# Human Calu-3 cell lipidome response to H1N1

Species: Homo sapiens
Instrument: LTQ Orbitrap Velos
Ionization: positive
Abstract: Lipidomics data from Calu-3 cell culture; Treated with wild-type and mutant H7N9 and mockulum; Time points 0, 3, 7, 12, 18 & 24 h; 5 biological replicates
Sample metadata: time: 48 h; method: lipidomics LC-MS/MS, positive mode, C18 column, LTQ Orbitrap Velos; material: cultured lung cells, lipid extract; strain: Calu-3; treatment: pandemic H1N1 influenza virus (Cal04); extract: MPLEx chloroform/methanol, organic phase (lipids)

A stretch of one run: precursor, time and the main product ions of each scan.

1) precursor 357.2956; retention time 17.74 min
113.1554 : 0.05 / 115.1215 : 0.32
132.9377 : 0.13 / 227.1208 : 0.17
235.1216 : 0.05 / 244.2844 : 0.05
245.1256 : 1.00 / 283.1257 : 0.04
301.1653 : 0.08 / 312.9284 : 0.06
315.3462 : 0.04 / 339.2245 : 0.29
340.0962 : 0.09 / 341.0881 : 0.26

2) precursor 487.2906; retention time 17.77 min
319.1048 : 0.19 / 375.1666 : 1.00
431.2279 : 0.16

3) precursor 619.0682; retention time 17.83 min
333.7758 : 0.10 / 501.9015 : 0.09
533.6093 : 0.12 / 558.5928 : 0.14
559.2289 : 0.34 / 563.3204 : 0.28
573.4429 : 0.26 / 574.4106 : 0.20
575.1486 : 0.14 / 576.5605 : 0.09
583.5221 : 0.13 / 591.8770 : 0.10
601.0489 : 1.00 / 602.1666 : 0.45

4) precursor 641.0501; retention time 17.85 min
295.0998 : 0.48 / 355.4308 : 0.54
495.2151 : 0.45 / 501.6519 : 0.69
514.2617 : 0.54 / 521.0838 : 0.53
543.1226 : 0.78 / 563.3405 : 0.50
581.1683 : 0.55 / 582.4551 : 0.51
597.1795 : 0.73 / 622.7086 : 1.00
623.7808 : 0.92 / 629.7249 : 0.54

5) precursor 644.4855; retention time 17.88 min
97.0999 : 0.04 / 99.1155 : 0.03
111.1153 : 0.04 / 113.1308 : 0.02
117.0893 : 0.12 / 131.0683 : 0.04
133.0840 : 1.00 / 169.1922 : 0.03
175.0937 : 0.03 / 177.1094 : 0.28
221.1346 : 0.04 / 257.2436 : 0.05

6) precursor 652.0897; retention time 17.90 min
115.0738 : 0.43 / 122.1439 : 0.05
133.0838 : 0.08 / 143.0682 : 1.00
171.0627 : 0.20 / 184.0708 : 0.26
265.8386 : 0.04 / 375.2972 : 0.04
397.6951 : 0.04 / 398.1693 : 0.04
441.4749 : 0.04 / 547.0449 : 0.12
596.2220 : 0.08 / 612.1255 : 0.04

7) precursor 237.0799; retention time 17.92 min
116.9664 : 0.79 / 117.0684 : 0.02
133.0630 : 0.04 / 134.9767 : 0.10
152.9870 : 0.03 / 195.0332 : 1.00
237.0802 : 0.06

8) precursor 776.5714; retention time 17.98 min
339.3608 : 0.04 / 449.1436 : 0.04
503.3743 : 0.04 / 575.1559 : 0.04
591.6008 : 1.00 / 689.8007 : 0.10
691.3926 : 0.05 / 732.3651 : 0.05
740.2864 : 0.05 / 749.3087 : 0.03
758.3774 : 0.06 / 759.5427 : 0.36
762.1788 : 0.04 / 776.5800 : 0.11

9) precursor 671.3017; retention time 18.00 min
387.2997 : 0.03 / 551.3217 : 0.03
573.3646 : 0.04 / 583.3265 : 0.02
586.3348 : 0.02 / 597.3344 : 0.25
610.9551 : 0.05 / 615.3373 : 0.16
626.7224 : 0.03 / 653.3056 : 1.00
654.2858 : 0.11

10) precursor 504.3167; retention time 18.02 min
108.0429 : 0.20 / 133.0842 : 0.05
159.9479 : 0.03 / 170.8411 : 0.04
233.0906 : 0.11 / 251.1012 : 0.33
252.1039 : 0.15 / 297.0599 : 0.18
298.0654 : 0.10 / 345.2643 : 0.03
375.1661 : 1.00 / 431.2277 : 0.69
486.3271 : 0.04 / 487.2886 : 0.18

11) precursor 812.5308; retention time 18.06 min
207.9316 : 0.89 / 454.1761 : 0.08
528.2006 : 0.05 / 604.4682 : 0.04
605.5880 : 0.97 / 606.6360 : 0.04
627.6208 : 0.84 / 628.6425 : 0.03
645.4630 : 0.09 / 646.0765 : 0.04
714.6152 : 0.59 / 725.5219 : 1.00
794.5137 : 0.11 / 795.5376 : 0.04

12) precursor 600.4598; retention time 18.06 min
97.0999 : 0.04 / 111.1152 : 0.04
113.1307 : 0.02 / 117.0893 : 0.10
131.0683 : 0.03 / 133.0840 : 1.00
169.1927 : 0.02 / 175.0936 : 0.02
177.1094 : 0.24 / 184.0707 : 0.03
221.1346 : 0.03 / 257.2433 : 0.04

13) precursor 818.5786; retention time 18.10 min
257.1977 : 0.04 / 343.2542 : 0.04
577.4211 : 0.08 / 591.3918 : 0.06
632.7627 : 0.04 / 633.7017 : 1.00
689.2855 : 0.04 / 729.1522 : 0.04
731.5212 : 0.13 / 758.6702 : 0.04
759.5602 : 0.04 / 775.5587 : 0.04
800.5193 : 0.14 / 801.5852 : 0.24

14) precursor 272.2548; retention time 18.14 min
145.0671 : 0.03 / 158.1714 : 0.03
236.2957 : 0.03 / 244.2773 : 0.13
254.2675 : 0.31 / 255.1678 : 1.00

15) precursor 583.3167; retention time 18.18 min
117.0890 : 0.07 / 128.9510 : 0.07
131.0706 : 0.08 / 133.0840 : 1.00
155.0083 : 0.28 / 177.1095 : 0.11
184.0704 : 0.08 / 213.0275 : 0.33
323.0165 : 0.08 / 323.1696 : 0.07
332.3716 : 0.07 / 341.3022 : 0.11
525.0607 : 0.39 / 527.1779 : 0.23

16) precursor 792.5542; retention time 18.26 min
592.7676 : 0.09 / 605.7041 : 0.20
606.6164 : 0.16 / 607.6069 : 1.00
635.4128 : 0.08 / 687.4005 : 0.11
705.5203 : 0.20 / 707.0417 : 0.07
731.7341 : 0.10 / 733.6672 : 0.16
748.0331 : 0.14 / 774.4280 : 0.14
775.5560 : 0.80 / 783.3481 : 0.10

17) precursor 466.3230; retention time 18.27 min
104.1056 : 0.34 / 124.9981 : 0.04
133.0842 : 0.02 / 181.0233 : 0.10
184.0704 : 0.14 / 240.0958 : 0.15
325.2697 : 0.01 / 466.3216 : 1.00

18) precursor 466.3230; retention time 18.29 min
104.1091 : 0.14 / 180.9978 : 0.08
240.1002 : 0.08 / 325.3105 : 0.09
381.0060 : 0.05 / 388.2300 : 0.06
403.0607 : 0.10 / 406.1098 : 0.06
421.4300 : 0.09 / 423.4328 : 0.06
434.2724 : 0.07 / 448.2669 : 0.26
449.3854 : 1.00 / 457.8081 : 0.10

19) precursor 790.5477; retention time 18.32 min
590.7299 : 0.02 / 591.4366 : 0.23
605.6240 : 1.00 / 727.3337 : 0.02
729.5542 : 0.02 / 772.6012 : 0.07
773.7421 : 0.29

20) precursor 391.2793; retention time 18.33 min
113.0499 : 0.30 / 148.9516 : 0.88
166.9629 : 0.19 / 261.0338 : 0.25
279.0820 : 1.00 / 373.2505 : 0.08

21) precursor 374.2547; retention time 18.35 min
132.9564 : 0.82 / 187.9725 : 0.06
239.2087 : 0.05 / 242.2305 : 1.00
253.2500 : 0.05 / 255.2647 : 0.47
318.1813 : 0.10 / 319.1278 : 0.38
321.0982 : 0.05 / 338.8042 : 0.07
356.2132 : 0.37 / 357.2292 : 0.14
358.1984 : 0.11 / 359.2784 : 0.13

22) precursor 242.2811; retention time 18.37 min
123.0966 : 0.09 / 127.9449 : 0.07
139.1131 : 0.09 / 154.8056 : 0.11
184.1309 : 0.15 / 186.2128 : 0.06
197.1658 : 0.06 / 200.0248 : 0.16
206.1469 : 0.23 / 207.1277 : 0.06
213.0353 : 0.11 / 214.2421 : 0.07
224.0945 : 1.00 / 225.0789 : 0.33

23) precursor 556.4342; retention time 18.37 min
97.0998 : 0.05 / 111.1154 : 0.03
113.1310 : 0.03 / 117.0894 : 0.10
119.0839 : 0.02 / 131.0683 : 0.03
131.0838 : 0.02 / 133.0841 : 1.00
177.1096 : 0.27 / 221.1356 : 0.02
257.2440 : 0.03 / 415.2784 : 0.28

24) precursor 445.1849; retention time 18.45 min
159.1136 : 0.03 / 213.2062 : 0.02
215.0638 : 0.14 / 241.1660 : 0.24
243.1440 : 0.03 / 271.1641 : 0.31
279.1076 : 0.10 / 333.0440 : 0.16
335.1275 : 0.71 / 353.1427 : 0.08
389.1007 : 1.00 / 427.1797 : 0.05
428.4817 : 0.02 / 429.2099 : 0.03

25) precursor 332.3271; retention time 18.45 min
119.0840 : 0.79 / 212.2343 : 0.20
214.2498 : 0.04 / 290.2440 : 0.02
332.3267 : 1.00

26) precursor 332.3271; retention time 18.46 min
91.1048 : 0.02 / 119.0831 : 0.76
212.2082 : 1.00 / 255.0818 : 0.02
290.2103 : 0.22 / 297.1039 : 0.02
314.2182 : 0.06 / 315.2295 : 0.06

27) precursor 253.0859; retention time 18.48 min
95.0842 : 0.22 / 108.9251 : 0.61
109.1000 : 0.20 / 116.9664 : 0.56
123.1149 : 0.22 / 132.9611 : 0.19
150.9532 : 0.18 / 168.9815 : 1.00
192.9993 : 0.21 / 195.0329 : 0.32
207.2073 : 0.20 / 229.9201 : 0.90
235.2013 : 0.20 / 239.9154 : 0.18

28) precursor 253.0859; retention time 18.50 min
111.1390 : 0.03 / 123.1570 : 0.05
151.0514 : 0.04 / 169.0052 : 0.05
175.0942 : 0.05 / 179.1183 : 0.04
193.0524 : 0.30 / 194.9745 : 0.57
197.1668 : 0.07 / 207.2518 : 0.08
211.0870 : 0.51 / 217.2014 : 0.15
225.1559 : 0.04 / 235.1663 : 1.00

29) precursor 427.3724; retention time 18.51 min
95.0842 : 0.11 / 101.0584 : 0.59
105.0319 : 0.05 / 109.0997 : 0.08
111.0425 : 1.00 / 123.1153 : 0.05
129.0528 : 0.52 / 137.1293 : 0.03
147.0634 : 0.04 / 185.0800 : 0.02
225.2183 : 0.02 / 269.2087 : 0.03
314.9903 : 0.03 / 371.0525 : 0.02

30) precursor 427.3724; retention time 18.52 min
111.0764 : 0.04 / 128.9703 : 0.14
185.0304 : 0.05 / 269.1230 : 1.00
287.1797 : 0.26 / 299.2863 : 0.02
313.2197 : 0.02 / 367.1003 : 0.03
371.0788 : 0.04 / 409.2236 : 0.09
410.2547 : 0.03 / 418.2636 : 0.03

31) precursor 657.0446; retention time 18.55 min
391.0661 : 0.36 / 518.3831 : 0.25
537.5898 : 0.50 / 572.2098 : 0.34
596.7742 : 0.29 / 600.3812 : 0.54
611.5860 : 0.26 / 613.0934 : 0.27
621.6546 : 0.23 / 625.2808 : 0.59
638.5626 : 0.69 / 639.5472 : 1.00
640.5841 : 0.29 / 649.2394 : 0.43

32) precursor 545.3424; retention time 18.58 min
355.2487 : 0.13 / 388.0139 : 0.13
427.1992 : 0.11 / 441.3818 : 0.27
485.2137 : 0.34 / 486.0182 : 0.23
487.2590 : 0.29 / 499.3538 : 0.15
504.8381 : 0.18 / 510.0276 : 0.26
523.3325 : 0.14 / 527.3428 : 1.00
528.3809 : 0.31 / 539.0237 : 0.17

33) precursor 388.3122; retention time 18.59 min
131.8721 : 0.02 / 133.0844 : 0.08
193.0671 : 0.03 / 223.0483 : 0.30
244.1719 : 0.03 / 255.2290 : 0.06
269.2437 : 1.00 / 270.2639 : 0.02
279.1099 : 0.07 / 297.1204 : 0.06
333.0603 : 0.08 / 373.8633 : 0.02

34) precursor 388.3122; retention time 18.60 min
159.0273 : 0.02 / 255.2437 : 0.02
269.2718 : 0.49 / 279.2425 : 0.03
328.2995 : 0.05 / 328.9405 : 0.03
333.0385 : 0.04 / 343.2200 : 0.04
344.4103 : 0.04 / 346.0562 : 0.04
352.2837 : 0.04 / 353.3235 : 0.03
370.2815 : 0.18 / 371.2727 : 1.00

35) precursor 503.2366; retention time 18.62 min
281.1357 : 0.08 / 297.1627 : 0.07
341.2386 : 0.06 / 362.3277 : 0.15
419.1267 : 0.07 / 443.2159 : 0.12
445.2234 : 0.09 / 447.4734 : 0.17
460.1596 : 0.06 / 471.1964 : 0.07
474.4084 : 0.06 / 485.3425 : 0.46
486.3331 : 1.00 / 494.8300 : 0.19

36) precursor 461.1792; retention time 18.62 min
147.1147 : 0.05 / 159.0782 : 0.02
215.1399 : 0.06 / 223.0485 : 0.07
244.9939 : 0.12 / 271.2018 : 0.07
279.1105 : 0.08 / 321.0242 : 0.11
335.1725 : 0.03 / 377.0864 : 0.15
405.1170 : 0.05 / 433.1479 : 1.00
461.1777 : 0.07

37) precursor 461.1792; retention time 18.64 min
241.2104 : 0.02 / 271.1843 : 0.04
279.1217 : 0.02 / 335.1676 : 0.13
405.1308 : 0.16 / 433.1671 : 1.00

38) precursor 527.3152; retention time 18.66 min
135.0976 : 0.03 / 191.0621 : 0.35
327.3141 : 0.02 / 398.1508 : 0.35
454.1698 : 0.32 / 471.1422 : 0.03
483.1610 : 0.03 / 484.2518 : 0.04
509.4711 : 0.16 / 510.3327 : 1.00
518.7543 : 0.03

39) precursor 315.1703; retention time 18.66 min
91.0530 : 0.17 / 105.0684 : 0.14
117.0682 : 1.00 / 129.0680 : 0.05
187.1090 : 0.04 / 197.0566 : 0.10
199.0725 : 0.04 / 219.0771 : 0.03
237.0873 : 0.05 / 297.1235 : 0.05

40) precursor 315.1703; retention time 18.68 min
117.0562 : 1.00 / 129.1181 : 0.05
187.1649 : 0.08 / 193.0552 : 0.29
195.0812 : 0.09 / 197.0770 : 0.04
205.1892 : 0.04 / 223.0764 : 0.02
237.0717 : 0.13 / 279.1022 : 0.02
297.1328 : 0.47 / 298.2394 : 0.05

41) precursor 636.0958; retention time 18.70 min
99.0429 : 0.15 / 99.0791 : 0.09
109.0633 : 0.24 / 127.0736 : 0.83
155.0681 : 0.19 / 173.0783 : 0.07
517.0374 : 0.09 / 573.0631 : 1.00
619.0743 : 0.03

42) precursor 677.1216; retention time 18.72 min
161.9435 : 0.06 / 177.1630 : 0.05
180.9551 : 0.05 / 184.0703 : 1.00
323.2507 : 0.06 / 394.0782 : 0.05
429.8372 : 0.05 / 479.7011 : 0.05
515.3112 : 0.46 / 517.0139 : 0.06
550.9082 : 0.06 / 597.1489 : 0.06
621.2089 : 0.12 / 631.8350 : 0.06

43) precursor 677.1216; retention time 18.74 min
184.0444 : 0.29 / 515.3427 : 0.23
574.1518 : 0.17 / 582.2104 : 0.16
592.2101 : 0.15 / 603.5419 : 0.15
616.8874 : 0.36 / 619.2275 : 0.15
620.3115 : 0.89 / 621.2908 : 0.24
633.1962 : 0.19 / 641.4282 : 0.25
658.5143 : 0.28 / 659.3550 : 1.00

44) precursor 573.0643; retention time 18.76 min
105.9571 : 0.02 / 109.0633 : 1.00
109.0997 : 0.03 / 127.0735 : 0.29
133.0836 : 0.03 / 167.9769 : 0.07
184.0704 : 0.33 / 243.1581 : 0.04
255.2289 : 0.05 / 348.2176 : 0.02
429.2275 : 0.04 / 511.2120 : 0.09
517.0368 : 0.34 / 573.0631 : 0.14

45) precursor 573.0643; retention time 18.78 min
183.9675 : 0.18 / 345.2585 : 0.17
414.1745 : 0.15 / 441.5152 : 0.15
488.3273 : 0.26 / 497.4328 : 0.19
512.3487 : 0.14 / 513.2864 : 0.28
514.1235 : 0.26 / 517.0602 : 0.52
554.6088 : 0.35 / 555.4532 : 1.00
556.4382 : 0.36 / 563.7720 : 0.49

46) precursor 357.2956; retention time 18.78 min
105.0320 : 0.05 / 115.0373 : 0.30
117.0680 : 0.02 / 227.9212 : 0.07
267.9636 : 0.16 / 272.1916 : 0.06
287.0037 : 0.04 / 316.8534 : 0.59
326.8490 : 0.12 / 328.0864 : 0.65
329.0942 : 0.19 / 329.1306 : 1.00
330.1340 : 0.25 / 339.2274 : 0.03

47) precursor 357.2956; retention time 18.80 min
115.0406 : 0.46 / 132.9861 : 0.18
223.1572 : 0.04 / 227.1298 : 0.27
239.2014 : 0.07 / 245.0996 : 1.00
272.2297 : 0.08 / 301.3224 : 0.03
313.1502 : 0.05 / 315.1270 : 0.04
328.0897 : 0.08 / 329.2167 : 0.09
339.2098 : 0.38 / 340.1624 : 0.12

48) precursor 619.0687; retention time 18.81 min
99.0428 : 0.24 / 99.0792 : 0.14
109.0633 : 0.50 / 127.0736 : 1.00
155.0680 : 0.10 / 173.0783 : 0.05
517.0373 : 0.21 / 573.0632 : 0.67

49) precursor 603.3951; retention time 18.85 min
265.3166 : 0.02 / 297.1797 : 0.03
313.2745 : 0.02 / 441.3542 : 0.03
491.2622 : 0.04 / 518.4280 : 0.12
543.1789 : 0.04 / 545.3549 : 1.00
567.4034 : 0.03 / 575.3499 : 0.02
585.3598 : 0.16 / 586.4682 : 0.09

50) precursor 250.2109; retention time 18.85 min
164.9184 : 0.01 / 204.1335 : 0.01
207.9698 : 0.01 / 218.0866 : 0.01
223.9737 : 0.04 / 232.0730 : 0.03
232.1276 : 0.01 / 233.9402 : 0.01
241.9840 : 0.15 / 250.2106 : 1.00

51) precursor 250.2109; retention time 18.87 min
105.0692 : 0.13 / 137.0570 : 0.15
152.1585 : 0.11 / 176.1963 : 0.25
177.0220 : 0.12 / 188.1396 : 0.11
190.9933 : 0.17 / 205.1098 : 0.12
208.1914 : 0.36 / 209.7657 : 0.17
214.1880 : 0.27 / 223.1982 : 0.39
232.2140 : 1.00 / 233.0959 : 0.82

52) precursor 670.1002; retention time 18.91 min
456.9444 : 0.17 / 490.4218 : 0.28
571.5892 : 0.17 / 572.4091 : 0.18
585.0460 : 0.26 / 609.3384 : 0.35
610.3037 : 0.23 / 611.4866 : 0.54
624.4030 : 0.15 / 625.8524 : 0.49
633.8976 : 0.19 / 651.4924 : 0.49
652.2716 : 1.00 / 653.4728 : 0.28

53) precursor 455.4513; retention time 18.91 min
105.0327 : 0.07 / 121.0627 : 0.13
133.0842 : 0.15 / 158.9348 : 0.06
185.1348 : 0.07 / 228.2293 : 0.26
258.2499 : 0.07 / 305.1903 : 0.06
313.2685 : 0.11 / 314.2723 : 1.00
335.1320 : 0.09 / 350.2979 : 0.14
351.1305 : 0.07 / 371.1605 : 0.11

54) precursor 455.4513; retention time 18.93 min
228.2315 : 0.92 / 313.2883 : 0.19
314.3189 : 1.00 / 315.1945 : 0.09
350.6548 : 0.12 / 355.1772 : 0.09
370.4256 : 0.11 / 393.0495 : 0.07
395.1818 : 0.11 / 397.1441 : 0.07
410.9253 : 0.11 / 437.5167 : 0.62
438.3825 : 0.17 / 446.8804 : 0.07

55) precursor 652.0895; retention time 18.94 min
115.0739 : 0.51 / 125.0578 : 0.04
143.0683 : 1.00 / 171.0629 : 0.25
547.0480 : 0.09

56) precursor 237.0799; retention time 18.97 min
116.9665 : 0.56 / 134.9767 : 0.08
195.0332 : 1.00 / 237.0805 : 0.12

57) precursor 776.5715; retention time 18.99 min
133.0844 : 0.08 / 157.8564 : 0.05
184.0704 : 1.00 / 185.0755 : 0.10
228.7938 : 0.06 / 294.1839 : 0.05
302.9661 : 0.06 / 315.3186 : 0.07
334.3315 : 0.07 / 390.1667 : 0.06
490.0321 : 0.06 / 586.1708 : 0.05
608.9020 : 0.08 / 706.0768 : 0.06

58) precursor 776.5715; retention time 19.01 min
184.1881 : 0.10 / 385.1578 : 0.05
464.5046 : 0.05 / 515.3557 : 0.06
591.5781 : 1.00 / 592.7737 : 0.05
644.5166 : 0.05 / 678.6620 : 0.14
701.0825 : 0.09 / 740.2809 : 0.06
746.9427 : 0.05 / 757.7542 : 0.05
758.4199 : 0.15 / 759.5435 : 0.35

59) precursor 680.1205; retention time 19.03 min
410.4128 : 0.12 / 534.0556 : 0.08
535.3547 : 0.08 / 585.0397 : 0.08
595.0300 : 0.11 / 619.2182 : 0.10
620.1554 : 0.14 / 622.4339 : 0.19
623.3698 : 0.18 / 624.3252 : 0.34
628.2880 : 0.13 / 661.7559 : 0.10
662.4039 : 1.00 / 663.4454 : 0.43

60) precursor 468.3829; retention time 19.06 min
97.0998 : 0.04 / 99.1156 : 0.03
104.1056 : 0.28 / 111.1153 : 0.04
117.0893 : 0.05 / 133.0840 : 1.00
177.1094 : 0.30 / 184.0704 : 0.05
195.1195 : 0.06 / 221.1352 : 0.03
239.1455 : 0.05 / 257.2434 : 0.07
283.1708 : 0.17 / 451.3572 : 0.07

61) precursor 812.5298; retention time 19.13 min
207.9058 : 0.89 / 454.3712 : 0.05
548.3141 : 0.05 / 605.6199 : 1.00
627.6152 : 0.57 / 645.6451 : 0.06
714.6996 : 0.42 / 725.5643 : 0.99
726.4668 : 0.04 / 727.3379 : 0.05
730.3524 : 0.03 / 750.1541 : 0.03
753.4403 : 0.03 / 794.4344 : 0.05

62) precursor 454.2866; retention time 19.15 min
313.2190 : 1.00 / 369.0212 : 0.03
436.3364 : 0.21 / 437.3847 : 0.08

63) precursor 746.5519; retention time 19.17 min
184.0544 : 0.11 / 459.2628 : 0.03
547.3208 : 1.00 / 561.4229 : 0.02
605.6654 : 0.06 / 728.5812 : 0.06
729.5077 : 0.38

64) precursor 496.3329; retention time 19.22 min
104.1057 : 0.50 / 184.0706 : 1.00
258.1062 : 0.02 / 313.2690 : 0.03
478.3223 : 0.09 / 496.3326 : 0.19

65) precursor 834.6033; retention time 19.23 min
97.0997 : 0.03 / 111.1155 : 0.03
117.0893 : 0.12 / 131.0684 : 0.04
133.0840 : 0.62 / 142.9464 : 0.04
177.1093 : 0.15 / 184.0706 : 0.03
207.9951 : 0.10 / 463.2130 : 0.11
465.2267 : 0.05 / 747.4789 : 1.00

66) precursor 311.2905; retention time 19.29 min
95.0699 : 0.19 / 109.0733 : 0.38
123.1386 : 0.32 / 127.0780 : 0.19
137.0597 : 0.31 / 151.1647 : 0.99
165.2090 : 0.54 / 191.1950 : 0.39
205.2193 : 0.25 / 233.1534 : 0.40
249.2815 : 0.20 / 267.2714 : 0.18
275.3062 : 0.93 / 293.1996 : 1.00

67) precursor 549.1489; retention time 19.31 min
116.9688 : 0.08 / 184.0640 : 0.14
433.3004 : 0.11 / 488.4293 : 0.08
489.3546 : 0.15 / 490.7037 : 0.12
491.4721 : 0.09 / 493.2809 : 0.32
513.3878 : 0.11 / 530.3802 : 0.15
531.4332 : 0.59 / 532.2503 : 1.00
540.5759 : 0.30 / 543.4938 : 0.10

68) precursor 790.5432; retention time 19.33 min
97.1003 : 0.05 / 111.1144 : 0.03
117.0894 : 0.21 / 131.0682 : 0.05
133.0841 : 1.00 / 175.0926 : 0.03
177.1096 : 0.28 / 184.0702 : 0.10
208.8301 : 0.03 / 271.2568 : 0.03
329.7592 : 0.03 / 605.5279 : 0.06
606.4544 : 0.03 / 611.7373 : 0.03

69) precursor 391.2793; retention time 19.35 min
71.1017 : 0.05 / 113.0338 : 0.27
148.9404 : 0.77 / 167.0455 : 0.13
261.1007 : 0.21 / 279.0772 : 1.00
346.7692 : 0.02 / 373.2922 : 0.16
374.2120 : 0.02

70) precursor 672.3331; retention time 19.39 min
300.1836 : 0.06 / 358.4338 : 0.09
411.9245 : 0.06 / 487.2521 : 0.10
508.4119 : 0.13 / 521.3690 : 0.10
574.4414 : 0.08 / 587.4549 : 0.12
598.3471 : 0.15 / 603.7286 : 0.08
612.3113 : 0.20 / 617.2440 : 0.21
654.2371 : 0.20 / 655.5304 : 1.00

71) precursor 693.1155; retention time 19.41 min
184.0612 : 0.64 / 305.2903 : 0.12
427.3398 : 0.11 / 492.6960 : 0.30
546.1500 : 0.16 / 577.5347 : 0.12
631.3566 : 0.16 / 634.6198 : 0.13
635.6270 : 0.14 / 646.6461 : 0.14
649.3868 : 0.19 / 674.5262 : 0.46
675.5797 : 1.00 / 676.5034 : 0.45

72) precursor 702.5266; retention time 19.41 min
117.0893 : 0.03 / 131.0683 : 0.04
133.0841 : 1.00 / 175.0938 : 0.03
177.1094 : 0.22 / 221.1347 : 0.02
330.9562 : 0.18 / 339.2842 : 0.06
390.0291 : 0.12 / 503.3002 : 0.02

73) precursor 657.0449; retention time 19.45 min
181.0227 : 0.06 / 307.1057 : 0.04
308.1108 : 0.04 / 363.1677 : 0.14
364.1695 : 0.22 / 365.1703 : 0.04
420.2261 : 0.04 / 488.1302 : 0.03
543.1830 : 0.10 / 544.1860 : 0.29
545.1886 : 0.10 / 600.2464 : 0.13
601.2489 : 0.08 / 657.0441 : 1.00

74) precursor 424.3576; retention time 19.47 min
97.1001 : 0.04 / 113.0947 : 0.04
133.0841 : 1.00 / 151.0949 : 0.08
177.1097 : 0.21 / 195.1203 : 0.07
199.1299 : 0.08 / 227.1979 : 0.04
239.1454 : 0.29 / 252.2647 : 0.28
270.2750 : 0.10 / 365.1878 : 0.04
406.2672 : 0.05 / 407.3304 : 0.13

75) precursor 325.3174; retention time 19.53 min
105.1087 : 0.12 / 205.1305 : 0.73
229.0601 : 0.09 / 231.1693 : 0.12
232.1999 : 0.62 / 247.1589 : 0.20
259.2740 : 0.10 / 261.2773 : 0.09
265.1527 : 0.26 / 267.0123 : 0.15
269.1901 : 0.45 / 281.1715 : 0.12
307.1983 : 1.00 / 308.1746 : 0.13

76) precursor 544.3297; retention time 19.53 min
104.1057 : 0.05 / 146.9797 : 1.00
187.0936 : 0.03 / 283.2590 : 0.04
339.2846 : 0.57 / 361.2660 : 0.05
485.2569 : 0.88 / 544.3290 : 0.15

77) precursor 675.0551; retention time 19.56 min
104.1057 : 0.05 / 184.0706 : 0.33
283.0142 : 0.13 / 389.1420 : 0.05
393.3300 : 0.04 / 507.0847 : 0.06
561.1430 : 0.05 / 562.1528 : 0.17
563.1456 : 0.32 / 615.0308 : 0.04
618.2141 : 0.11 / 619.2079 : 0.21
657.0443 : 0.53 / 675.0547 : 1.00

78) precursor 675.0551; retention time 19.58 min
615.2104 : 0.03 / 618.2819 : 0.06
619.2695 : 0.08 / 643.0842 : 0.04
657.0884 : 1.00

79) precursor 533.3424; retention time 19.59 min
103.0370 : 0.08 / 105.0320 : 0.21
121.0978 : 0.06 / 133.0840 : 0.09
193.0982 : 0.53 / 304.9392 : 0.16
333.2945 : 0.06 / 375.1663 : 0.29
376.1698 : 0.74 / 391.2781 : 0.09
392.2815 : 1.00 / 431.2286 : 0.15
432.2309 : 0.53 / 488.2907 : 0.23

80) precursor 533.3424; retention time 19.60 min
193.0755 : 0.13 / 313.1711 : 0.19
391.4726 : 0.14 / 392.3202 : 1.00
413.2416 : 0.18 / 432.2686 : 0.13
447.5276 : 0.05 / 473.8853 : 0.06
475.2426 : 0.08 / 487.3585 : 0.11
488.3698 : 0.75 / 515.2471 : 0.22
516.3678 : 0.27 / 524.7633 : 0.21

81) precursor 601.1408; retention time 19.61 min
95.0842 : 0.03 / 98.9829 : 0.04
104.9251 : 0.03 / 107.0478 : 0.04
133.0840 : 0.16 / 159.0748 : 0.04
199.1293 : 0.08 / 201.1107 : 0.04
219.1708 : 0.09 / 262.0469 : 0.19
263.0492 : 0.05 / 273.1766 : 0.15
274.1788 : 0.07 / 601.1392 : 1.00

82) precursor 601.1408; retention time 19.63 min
199.1045 : 0.06 / 262.0390 : 0.19
283.2051 : 0.05 / 341.2191 : 0.06
415.3884 : 0.12 / 441.5117 : 0.07
442.2516 : 0.10 / 455.4912 : 0.06
510.9438 : 0.08 / 541.1498 : 0.08
542.4730 : 0.21 / 573.3164 : 0.07
582.7618 : 0.19 / 583.4507 : 1.00

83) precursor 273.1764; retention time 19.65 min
83.0004 : 0.06 / 135.1732 : 0.07
159.0222 : 0.07 / 163.0909 : 0.41
175.1175 : 0.12 / 189.0346 : 0.14
197.1170 : 0.09 / 205.0995 : 0.25
215.0307 : 0.17 / 219.1775 : 0.12
231.0755 : 0.24 / 245.1824 : 0.41
255.2661 : 1.00 / 256.2755 : 0.16

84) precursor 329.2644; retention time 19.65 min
95.0843 : 0.22 / 97.0998 : 0.05
98.9828 : 0.37 / 101.0583 : 0.18
105.0686 : 0.06 / 109.0996 : 0.15
111.1153 : 0.05 / 123.1151 : 0.10
131.0837 : 0.09 / 209.0928 : 0.33
211.2021 : 0.13 / 229.2127 : 0.05
268.2599 : 0.10 / 329.2639 : 1.00

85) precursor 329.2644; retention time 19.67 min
101.1320 : 0.10 / 183.1604 : 0.11
193.1768 : 0.09 / 197.0542 : 0.09
209.0818 : 1.00 / 250.8978 : 0.69
252.9409 : 0.94 / 268.2996 : 0.18
269.1909 : 0.21 / 287.1699 : 0.13
288.1977 : 0.14 / 293.2059 : 0.10
311.2336 : 0.43 / 312.1987 : 0.14

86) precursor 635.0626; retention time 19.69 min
171.0478 : 0.17 / 265.3083 : 0.04
362.3419 : 0.04 / 388.2645 : 0.06
406.1356 : 0.13 / 407.2153 : 0.07
504.4703 : 0.05 / 531.4171 : 0.04
560.4237 : 0.08 / 579.2563 : 0.13
599.3748 : 0.07 / 604.5443 : 0.06
616.9296 : 0.40 / 617.5922 : 1.00

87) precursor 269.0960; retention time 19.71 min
109.1108 : 0.03 / 155.1176 : 0.03
173.1057 : 0.03 / 185.1864 : 0.03
209.1260 : 0.03 / 211.0888 : 0.03
213.1707 : 0.05 / 227.2365 : 0.03
233.2773 : 0.33 / 237.2562 : 0.09
239.1949 : 0.03 / 241.2462 : 0.07
251.2470 : 1.00 / 252.0627 : 0.09

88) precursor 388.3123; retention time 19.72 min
224.2728 : 0.06 / 254.3064 : 0.06
267.2778 : 0.06 / 269.2397 : 0.52
328.2273 : 0.08 / 332.1843 : 0.06
338.2635 : 0.07 / 342.3752 : 0.10
346.3055 : 0.09 / 347.2068 : 0.17
360.2313 : 0.06 / 370.2189 : 0.33
371.2248 : 1.00 / 379.1880 : 0.05

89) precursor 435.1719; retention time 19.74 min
98.9829 : 0.16 / 183.0390 : 0.03
207.1714 : 0.02 / 207.9725 : 0.04
208.9806 : 0.03 / 210.9470 : 0.04
223.9749 : 0.10 / 224.9756 : 1.00
228.9989 : 0.04 / 431.1403 : 0.03
433.1553 : 0.13 / 435.1711 : 0.36

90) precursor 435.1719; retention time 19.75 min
209.0357 : 0.07 / 210.9831 : 0.08
212.9764 : 0.05 / 229.0728 : 0.29
305.2684 : 0.03 / 320.8645 : 0.29
322.0037 : 0.03 / 322.9120 : 1.00
324.8083 : 0.31 / 375.2831 : 0.06
379.0756 : 0.25 / 415.2428 : 0.07
417.2659 : 0.31 / 433.1448 : 0.68

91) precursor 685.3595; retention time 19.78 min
341.1202 : 0.07 / 342.0827 : 0.15
355.1897 : 0.12 / 356.1967 : 0.15
429.1577 : 0.49 / 430.1188 : 1.00
435.1546 : 0.12 / 564.7187 : 0.11
625.4987 : 0.10 / 627.4341 : 0.09
658.1234 : 0.06 / 666.7734 : 0.09
667.4946 : 0.26 / 668.3549 : 0.15
